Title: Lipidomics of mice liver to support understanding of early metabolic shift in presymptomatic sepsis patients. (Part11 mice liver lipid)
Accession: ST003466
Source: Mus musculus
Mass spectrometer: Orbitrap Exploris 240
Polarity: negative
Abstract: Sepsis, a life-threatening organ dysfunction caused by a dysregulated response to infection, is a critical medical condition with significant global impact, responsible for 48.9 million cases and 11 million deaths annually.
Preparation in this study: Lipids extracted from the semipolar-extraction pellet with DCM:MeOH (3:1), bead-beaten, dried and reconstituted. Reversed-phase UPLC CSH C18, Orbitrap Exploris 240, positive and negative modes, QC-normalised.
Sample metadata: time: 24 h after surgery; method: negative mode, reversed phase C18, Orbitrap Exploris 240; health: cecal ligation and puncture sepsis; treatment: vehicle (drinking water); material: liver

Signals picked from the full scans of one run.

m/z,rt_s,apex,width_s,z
520.832,175,1.0e5,12,-
795.107,176,2.7e5,6,-
632.817,176,1.3e5,4,-
452.845,176,8.6e4,3,-
700.804,176,8.6e4,13,-
232.764,176,8.0e4,4,-
780.034,177,9.2e4,7,-
711.071,179,1.1e5,4,1
492.195,179,2.7e5,4,1
445.275,179,2.1e5,4,1
518.143,179,1.7e5,4,1
502.223,179,1.3e5,5,1
505.172,179,1.2e5,3,-
935.356,179,1.0e5,4,1
486.159,179,7.6e4,3,-
523.252,179,7.4e4,3,-
595.101,180,3.9e5,3,1
384.161,181,4.0e5,5,1
355.158,181,3.5e5,5,1
374.132,181,2.5e5,5,1
594.396,181,1.3e5,3,1
255.233,181,1.1e5,5,-
476.086,181,8.9e4,5,1
397.138,181,8.3e4,5,1
467.190,181,3.7e5,5,1
417.207,181,1.8e5,4,1
426.103,181,1.0e5,5,-
420.068,181,9.8e4,5,1
703.476,181,7.7e4,5,1
416.074,182,3.6e5,5,1
219.845,184,2.6e5,11,-
204.974,184,1.1e5,5,-
215.868,184,9.6e4,10,-
299.002,185,3.4e5,5,-
341.049,185,3.1e5,4,1
221.842,185,2.0e5,10,-
207.837,185,1.5e5,5,-
254.957,185,8.0e4,5,-
257.819,185,7.8e4,9,-
255.822,185,7.4e4,5,-
